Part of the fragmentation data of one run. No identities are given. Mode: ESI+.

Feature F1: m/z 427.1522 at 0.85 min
191.0765 100
359.1640 39
427.1513 10

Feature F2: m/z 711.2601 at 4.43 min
84.0447 7
139.0873 18
165.0667 6
167.0823 29
168.0857 9
183.0773 7
199.1086 8
200.1120 6
227.1037 23
228.1071 12
229.1194 7
244.1304 6
250.1199 5
296.1256 44
297.1290 38
321.1575 21
322.1608 22
326.1726 6
327.1761 6
344.1834 29
345.1868 34
349.1524 11
350.1556 15
413.2054 24
414.2086 52
451.2046 8
478.1957 9
479.1989 34
512.1862 6
577.1766 21
578.2681 13
595.1875 10
596.2786 100
614.2894 75
676.2449 11
694.2561 25

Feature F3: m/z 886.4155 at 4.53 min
98.0600 3
102.0549 2
126.0549 3
195.1128 6
199.1077 9
217.0819 2
227.1026 12
296.1241 4
296.1605 5
324.1554 23
340.1868 4
393.1768 2
409.2447 8
437.2395 12
454.2295 3
522.2195 7
534.2560 3
540.2300 3
551.2825 7
552.2665 3
569.2931 3
573.2879 6
607.3085 2
608.3403 3
625.3188 2
635.3033 11
652.3301 3
653.3138 22
670.3405 100
749.3464 2
767.3569 7
850.3937 6
851.3776 3
868.4045 7
869.3887 4
886.4152 98

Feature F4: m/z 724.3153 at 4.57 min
120.0814 25
129.0665 3
141.1030 4
157.0980 12
167.0824 14
169.0981 4
171.0774 7
185.0931 18
189.0880 6
207.1139 11
217.0831 18
235.1090 10
238.1198 3
253.1196 13
256.1306 4
288.1206 8
312.1208 3
314.1517 13
322.1414 5
332.1624 8
340.1523 3
385.1740 5
419.1951 7
428.2166 5
437.1817 3
437.2057 100
454.1959 4
472.2065 8
508.2433 20
512.2173 5
530.2281 4
583.2547 5
601.2655 20
619.2761 35
706.3086 11
724.3193 99

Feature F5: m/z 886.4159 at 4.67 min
98.0600 3
102.0549 3
126.0549 2
195.1129 7
199.1078 8
227.1027 12
296.1243 4
296.1606 5
324.1555 23
340.1869 5
341.1821 2
347.1925 2
393.1772 2
409.2448 8
437.2397 13
454.2298 3
522.2198 7
534.2560 3
540.2304 3
551.2830 8
552.2668 3
569.2934 3
573.2882 7
607.3093 2
608.3403 3
625.3195 2
635.3038 13
652.3301 3
653.3141 23
670.3408 100
767.3573 8
850.3943 5
851.3780 3
868.4050 7
869.3889 3
886.4158 94

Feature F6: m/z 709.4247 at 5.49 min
84.0447 2
86.0968 3
115.0871 4
148.0775 1
148.0823 1
152.0574 2
169.1344 12
185.1658 5
186.0882 6
187.0722 6
197.1294 7
198.1246 3
204.0989 6
213.1608 8
226.1197 16
284.1255 8
301.1321 3
301.1522 100
310.2140 10
369.2146 1
381.2882 3
397.2104 1
400.2210 1
409.2831 9
496.2802 1
497.2312 1
497.2444 1
497.2745 51
634.3952 1
709.4282 53

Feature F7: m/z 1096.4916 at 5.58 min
181.0607 4
195.0764 5
225.0981 5
226.0822 10
229.1546 8
240.0978 6
241.0818 13
243.1087 10
258.1084 7
337.1143 8
339.2028 11
340.1868 4
351.1300 8
354.1409 7
355.1248 4
357.2133 16
368.1566 7
369.1407 17
372.1515 5
386.1671 9
438.1620 6
448.1463 5
465.1728 7
466.1570 10
483.1835 21
500.2100 17
594.2157 14
611.2419 72
628.2687 4
722.2739 4
723.2578 19
740.2845 100
757.3110 15
850.3324 7
851.3165 27
868.3432 65

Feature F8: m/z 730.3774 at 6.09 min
120.0814 8
141.1029 5
143.1186 8
169.0980 6
171.1137 9
199.1087 8
201.0880 4
217.1347 29
219.0986 3
224.1404 3
227.1038 14
242.1510 3
245.1144 96
245.1297 13
268.1668 4
273.1611 3
288.1722 3
296.1620 4
298.1408 2
316.1520 52
339.2044 5
344.1988 4
387.2415 3
392.1838 7
415.2364 5
458.2786 9
463.2212 4
471.2264 2
486.2738 26
489.1960 2
489.2372 88
560.2748 65
583.3260 2
631.3082 2
712.3716 3
730.3810 100

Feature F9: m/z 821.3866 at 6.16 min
98.0599 1
101.0708 1
115.0864 3
118.0861 1
126.0547 2
158.0965 1
171.0766 1
195.1126 3
198.1235 1
203.1177 2
212.1392 1
216.0977 1
226.1185 8
231.1128 2
237.1107 1
267.1160 4
295.1109 2
295.1764 1
300.1342 1
313.1508 2
315.1660 3
323.1713 8
328.1654 6
392.1638 4
392.1931 2
410.2036 4
413.2032 1
428.2140 9
430.2296 10
509.2719 2
527.2825 100
617.2755 5
704.3075 5
757.3873 4
803.3751 3
821.3862 81

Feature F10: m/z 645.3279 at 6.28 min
86.0964 31
104.0528 27
120.0808 4
127.0866 8
153.1022 8
155.0815 8
181.0972 14
183.1492 15
184.1526 6
199.1078 9
201.1057 5
207.1002 7
209.0921 11
211.1441 11
212.1476 6
217.1369 34
227.1027 6
229.1006 5
245.1313 6
246.1238 4
288.1917 9
340.1327 74
343.1977 23
344.2010 19
358.1432 10
419.2320 8
425.2217 45
447.2237 16
453.2166 37
471.2271 16
510.2379 21
513.2896 7
528.2487 5
609.3067 4
627.3167 25
645.3312 100

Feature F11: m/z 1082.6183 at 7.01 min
148.0776 2
148.0824 2
183.1490 2
184.1522 1
195.1128 1
215.1387 2
308.1968 2
309.1999 3
409.2451 1
410.2475 2
411.2503 2
538.3066 1
539.3080 2
612.3618 2
621.3431 2
622.3458 2
623.3481 2
639.3537 3
640.3556 3
641.3572 2
765.4333 1
766.4340 2
767.4371 2
836.4757 2
837.4799 2
850.4682 2
851.4581 2
852.4818 1
853.4858 6
854.4883 15
855.4908 26
866.4807 3
867.4835 7
868.4863 9
1064.6079 3
1082.6176 100

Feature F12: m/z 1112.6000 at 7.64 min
120.0807 9
126.0549 2
167.1179 2
195.1127 2
217.0819 2
217.1335 11
227.1025 1
233.1645 1
245.1284 7
332.1453 4
342.1813 10
358.2124 3
375.2395 2
425.2182 2
427.2704 6
442.1932 3
453.2137 2
455.2654 14
460.2039 3
472.2918 7
486.2712 5
554.3337 2
555.3290 5
566.2977 2
583.3240 24
653.4021 3
654.3972 3
682.3923 6
753.4651 2
781.4606 29
809.4192 2
817.4099 1
897.4346 2
914.4620 77
1007.5557 2
1112.5983 100

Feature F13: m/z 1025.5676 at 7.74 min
120.0807 14
121.0841 3
126.0549 4
195.1129 4
217.1336 13
218.1370 6
245.1133 4
245.1285 8
246.1319 4
342.1814 10
343.1846 8
358.2127 3
427.2708 4
428.2737 4
455.2654 8
456.2687 12
457.2717 6
472.2921 4
473.2950 6
474.2980 3
487.2746 4
555.3326 3
556.3339 5
583.3243 13
584.3275 21
585.3301 19
654.4040 4
655.4051 5
683.3959 5
684.3982 5
781.4613 6
782.4641 19
783.4667 45
827.4299 8
828.4329 40
829.4358 100

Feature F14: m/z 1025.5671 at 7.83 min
120.0808 15
126.0549 4
195.1129 4
217.1336 14
218.1370 6
245.1133 5
245.1285 9
246.1320 6
342.1815 10
343.1848 8
355.1613 4
427.2708 4
428.2742 6
455.2656 10
456.2689 12
457.2714 6
472.2922 4
473.2954 6
474.2983 4
486.2715 4
487.2747 5
555.3330 4
556.3340 6
557.3351 3
583.3246 11
584.3276 23
585.3304 20
655.4051 5
683.3959 5
684.3986 6
781.4614 6
782.4641 20
783.4670 44
827.4300 9
828.4330 44
829.4360 100

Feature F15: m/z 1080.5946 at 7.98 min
120.0638 2
126.0547 2
126.0912 1
167.1177 2
183.1490 6
211.1439 3
215.1387 5
230.1134 2
294.1810 2
308.1966 6
312.1915 1
316.1863 1
365.2183 1
391.2341 3
409.2443 4
440.2511 1
519.2931 2
523.2874 2
537.3036 6
541.2981 2
545.2944 1
594.3234 1
594.3616 1
602.3304 1
610.3558 4
620.3404 8
637.3560 3
638.3505 10
753.3782 4
765.4138 5
834.4720 4
848.4517 2
852.4829 53
866.4623 23
1062.5824 4
1080.5941 100

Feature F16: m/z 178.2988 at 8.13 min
98.9840 51
107.9894 47
124.8380 45
159.9644 100

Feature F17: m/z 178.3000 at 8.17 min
60.0807 63
70.9380 47
91.0542 55
98.9839 100
105.0593 60
136.0539 55
159.9642 76

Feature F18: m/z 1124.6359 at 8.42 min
120.0808 11
121.0841 3
126.0549 3
195.1129 4
217.1336 12
218.1369 5
245.1285 7
246.1320 4
342.1814 9
343.1847 7
344.1829 4
345.1851 3
358.2127 3
427.2707 5
428.2739 5
455.2655 9
456.2687 11
457.2718 5
472.2921 4
473.2954 6
487.2742 4
555.3323 3
556.3335 4
583.3243 13
584.3275 21
585.3300 14
654.4025 3
655.4044 5
683.3956 4
684.3983 4
781.4608 7
782.4637 22
783.4667 35
926.4988 6
927.5015 37
928.5045 100

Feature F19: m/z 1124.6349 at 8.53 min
120.0807 9
124.9574 2
126.0549 2
167.1179 2
195.1129 3
217.1335 12
227.1027 2
229.1183 3
245.1284 8
306.1449 2
314.1863 2
342.1813 12
344.1817 6
358.2126 4
425.2184 2
427.2706 8
453.2137 2
454.2297 4
455.2654 17
472.2401 3
472.2921 10
486.2712 6
554.3338 3
555.3292 6
566.2975 2
583.3241 33
653.4021 4
654.3974 3
682.3924 8
753.4659 2
781.4608 33
809.4197 1
827.4299 3
909.4720 2
926.4985 79
1124.6351 100

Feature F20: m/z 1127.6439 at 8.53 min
120.0806 6
121.0839 3
126.0548 2
195.1127 2
217.1334 5
218.1367 2
245.1281 4
246.1316 2
342.1813 3
343.1846 3
344.1849 2
427.2707 2
428.2736 3
429.2765 2
455.2658 4
456.2688 8
457.2714 3
472.2920 2
473.2948 3
474.2971 2
487.2749 2
556.3344 2
583.3244 4
584.3271 8
585.3300 7
586.3318 4
655.4040 2
683.3958 2
684.3983 3
782.4636 7
783.4667 13
784.4697 13
927.5018 6
928.5043 21
929.5073 46
1127.6440 100

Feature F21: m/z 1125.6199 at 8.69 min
120.0807 7
125.0669 3
126.0548 2
148.0641 2
148.0688 3
148.0734 3
148.0781 5
148.0832 5
148.0878 2
148.0925 3
148.0973 2
195.1126 2
217.1336 12
227.1024 4
245.1286 5
314.1868 2
342.1813 9
344.1819 4
358.2129 3
427.2706 5
455.2654 14
487.2550 4
556.3131 7
566.2940 2
583.3228 3
584.3081 28
653.4021 2
655.3838 2
683.3776 5
782.4451 23
810.3993 2
828.4204 3
881.5267 2
882.5157 3
927.4835 62
1125.6212 100

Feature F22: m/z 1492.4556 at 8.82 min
129.0319 3
148.0639 8
148.0683 10
148.0727 10
148.0769 14
148.0816 18
148.0861 11
148.0904 10
148.0949 8
148.0992 7
148.1035 4
177.1980 5
179.1540 4
181.1311 4
183.9097 4
190.1904 4
221.9814 5
299.3097 5
315.7487 4
320.8464 7
369.8459 6
425.9605 6
482.4759 5
563.0396 5
610.7916 5
1017.2194 6
1050.0079 5
1295.7328 5
1296.5002 8
1304.3386 8
1305.4265 7
1394.4752 22
1403.4059 16
1492.4524 100

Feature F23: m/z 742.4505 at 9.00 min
86.0968 9
120.0814 4
127.0872 11
148.0658 2
148.0706 2
148.0754 2
148.0804 3
148.0854 3
148.0902 2
148.0950 2
155.0823 11
183.1502 26
211.1452 27
217.1347 5
223.1453 3
227.1763 2
231.1716 9
245.1297 5
256.1458 2
268.1663 2
274.1563 3
284.1409 6
302.1514 6
324.2300 10
358.2136 2
370.2149 5
371.2101 5
399.2051 5
441.3098 36
484.2946 9
512.2898 14
588.3784 5
597.3795 5
625.3745 38
724.4433 4
742.4540 100

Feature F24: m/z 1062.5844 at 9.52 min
183.1492 7
195.1127 3
211.1440 3
215.1389 9
230.1134 3
280.2018 3
294.1811 4
308.1605 4
308.1968 11
316.1866 3
331.1613 3
365.2184 2
391.2340 10
409.2446 15
426.2710 2
440.2502 2
444.2454 3
518.2980 2
519.2926 12
527.2830 2
537.3032 23
541.2980 2
545.2930 4
593.3293 2
594.3248 3
594.3613 6
610.3559 9
619.3450 6
620.3403 14
638.3507 60
729.3929 2
830.4401 3
834.4716 11
848.4514 54
852.4827 100
1044.5729 15

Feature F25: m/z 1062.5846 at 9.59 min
183.1491 7
195.1127 3
211.1440 4
215.1388 9
230.1136 4
280.2018 3
294.1812 3
308.1605 5
308.1968 14
316.1866 3
331.1609 2
365.2187 4
391.2342 10
409.2446 16
426.2346 2
426.2702 2
440.2502 3
444.2452 3
518.2977 3
519.2927 13
537.3036 23
541.2983 3
545.2927 4
593.3294 2
594.3248 2
594.3618 7
610.3564 10
619.3444 7
620.3404 15
638.3510 67
729.3928 3
830.4417 4
834.4723 10
848.4519 52
852.4833 100
1044.5739 17

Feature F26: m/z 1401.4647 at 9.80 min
151.8755 6
166.9379 7
208.0718 8
223.1082 7
302.9677 8
328.1746 7
351.2616 7
466.1569 11
519.2220 9
536.5445 8
564.1335 16
579.2409 11
649.2209 9
666.2740 13
667.4243 8
719.7346 10
746.2379 9
764.2520 19
779.3572 17
810.9944 9
859.3212 10
862.2294 10
877.3350 17
958.3978 15
975.3104 38
976.3991 36
1056.3693 17
1073.2889 21
1074.3789 100
1117.5468 10
1154.3461 13
1170.9863 9
1172.3550 72
1303.4742 13
1401.4589 18

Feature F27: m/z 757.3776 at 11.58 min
95.0117 1
102.8996 2
109.9835 2
110.0797 2
114.9837 2
123.8449 2
123.9505 2
148.0594 3
148.0650 4
148.0701 5
148.0755 7
148.0811 11
148.0867 6
148.0921 6
148.0970 4
172.0336 2
183.1128 3
197.9178 2
199.1077 11
227.1026 21
229.1182 5
232.1171 3
267.1339 22
317.2968 2
326.1710 4
344.1817 100
356.8642 2
391.3374 2
414.2027 8
466.9397 3
574.3751 3
748.7033 3

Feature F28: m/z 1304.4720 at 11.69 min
138.0912 5
156.1018 7
225.1232 9
230.1135 16
253.1184 4
322.1404 5
329.1818 15
340.1503 9
391.1615 22
409.1716 6
489.1382 7
492.2098 8
507.1478 5
510.2184 5
520.2042 11
538.2142 17
621.2501 4
631.2366 7
636.1919 21
649.2462 87
667.2568 9
716.3241 6
734.3370 7
737.2383 5
747.2220 18
762.3307 14
765.2336 38
860.3069 5
863.2108 48
878.3182 34
879.4092 7
948.3013 5
959.3755 8
976.2950 100
977.3864 58
1075.3632 76

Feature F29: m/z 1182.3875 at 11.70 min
111.0553 23
148.0673 13
148.0723 14
148.0777 23
148.0831 23
148.0885 14
148.0937 18
208.0719 26
271.1290 12
309.1193 21
322.1400 16
337.1144 21
391.1615 28
397.1353 18
409.1720 31
466.1573 41
520.2045 53
535.1782 17
538.2148 22
636.1913 57
649.2466 44
667.2571 26
718.2678 59
734.1677 15
736.2780 37
747.2234 43
754.2880 17
765.2342 36
816.2451 32
834.2554 45
863.2112 78
929.3284 24
932.2331 84
947.3398 31
950.2424 29
1045.3164 100

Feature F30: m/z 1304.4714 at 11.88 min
138.0915 4
156.1022 6
225.1234 7
230.1136 15
294.1453 5
322.1399 11
329.1820 14
351.1673 4
381.1774 16
391.1620 13
409.1723 18
489.1383 7
507.1489 8
520.2045 11
538.2147 22
618.1810 12
636.1912 18
639.2612 4
649.2466 19
667.2573 52
716.1575 6
734.1703 6
734.3356 4
747.2234 4
762.3303 6
765.2342 31
780.3401 6
850.3255 4
860.3090 4
863.2111 45
878.3181 25
879.4104 13
948.3013 7
976.2951 100
977.3868 37
1075.3633 69

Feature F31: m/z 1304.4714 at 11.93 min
138.0914 4
156.1019 9
225.1231 5
230.1136 14
294.1449 4
322.1400 12
329.1824 13
337.1146 4
381.1774 23
391.1615 13
400.9330 5
409.1722 19
489.1387 5
507.1484 5
520.2045 14
538.2150 17
618.1805 15
636.1917 18
649.2466 26
667.2571 51
716.1588 7
734.1671 8
762.3317 5
765.2336 32
780.3422 8
863.2112 60
863.6332 4
878.3192 24
879.4090 15
948.2992 10
976.2206 6
976.2959 100
977.3875 37
1000.9078 4
1075.3633 82
1108.8197 4

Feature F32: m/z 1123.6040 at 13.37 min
109.8914 4
123.8856 4
134.0705 5
162.9105 5
165.1155 4
168.0254 4
171.9012 5
208.1077 5
217.1335 6
227.1028 7
229.1189 7
267.1715 6
295.1653 56
299.9075 5
314.1864 10
342.1816 8
344.1819 22
346.6849 5
392.2181 42
454.2298 8
455.2643 9
472.2404 18
489.2272 6
501.8436 7
511.2918 20
522.4180 7
539.2867 65
574.2618 6
583.3239 48
585.3248 8
652.3704 100
669.3989 7
680.1164 6
780.4290 32
800.0643 7
999.7438 7

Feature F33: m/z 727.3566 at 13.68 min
86.8912 5
116.0710 9
128.8991 6
148.0587 7
148.0640 8
148.0697 11
148.0746 16
148.0804 26
148.0861 20
148.0911 13
148.0967 8
148.1021 5
163.8808 5
183.1501 34
187.1150 5
211.1453 37
216.7646 6
229.1561 6
261.0784 60
263.9638 6
278.0144 5
279.0888 8
307.0843 20
326.2091 52
374.1634 100
402.1584 68
438.5184 6
469.9152 6
499.2113 27
612.2958 18
682.8779 7

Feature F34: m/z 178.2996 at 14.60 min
62.0368 26
77.9703 20
134.0963 100
138.8288 27
149.1198 43

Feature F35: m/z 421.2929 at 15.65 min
74.1032 3
95.1106 3
100.9473 3
102.9114 3
181.1627 4
337.2348 5
421.2928 100

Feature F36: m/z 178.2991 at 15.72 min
92.8706 12
97.0182 12
121.0886 29
126.9248 12
134.0964 100
135.1046 15
149.1199 54
171.2080 13

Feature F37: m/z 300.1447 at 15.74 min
93.0573 5
105.0510 4
106.0650 29
195.9712 4
300.1447 100

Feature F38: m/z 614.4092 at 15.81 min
146.1380 4
148.0823 17
159.8841 4
236.9019 4
244.1917 4
385.0456 5
433.2922 5
563.6227 4
614.4091 100

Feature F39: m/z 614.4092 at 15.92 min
77.1007 5
102.9995 4
108.9478 4
116.8986 5
141.1654 4
148.0668 11
148.0723 11
148.0776 18
148.0834 21
148.0888 12
148.0942 9
148.0996 5
160.9464 4
168.1301 5
177.9069 4
184.9664 4
217.0984 4
226.1959 5
357.0666 5
525.2327 5
548.3253 6
594.0847 5
614.4090 100

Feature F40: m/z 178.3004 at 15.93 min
64.9834 12
65.9828 12
77.9485 12
98.8837 11
111.9216 12
112.9136 10
116.9386 12
121.0886 20
128.0753 11
134.0963 100
149.1199 49
152.9739 11
163.1357 15

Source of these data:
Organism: Escherichia coli
Instrument: Orbitrap Fusion Lumos
Preparation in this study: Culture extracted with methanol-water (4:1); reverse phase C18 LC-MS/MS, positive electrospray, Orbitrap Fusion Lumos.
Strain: BL21(DE3)
Extract: methanol-water (4:1)
Treatment: untreated
Material: bacterial culture
Genotype: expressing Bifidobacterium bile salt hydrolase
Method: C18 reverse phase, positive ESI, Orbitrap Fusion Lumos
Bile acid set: conjugated (TG)
Study: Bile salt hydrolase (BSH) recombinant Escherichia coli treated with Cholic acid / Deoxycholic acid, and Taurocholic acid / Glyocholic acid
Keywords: Escherichia coli BL21 (DE3), Cholic Acid, Deoxycholic Acid, Taurochloric acid, Glyococholic acid, Bile salt hydrolase
Repository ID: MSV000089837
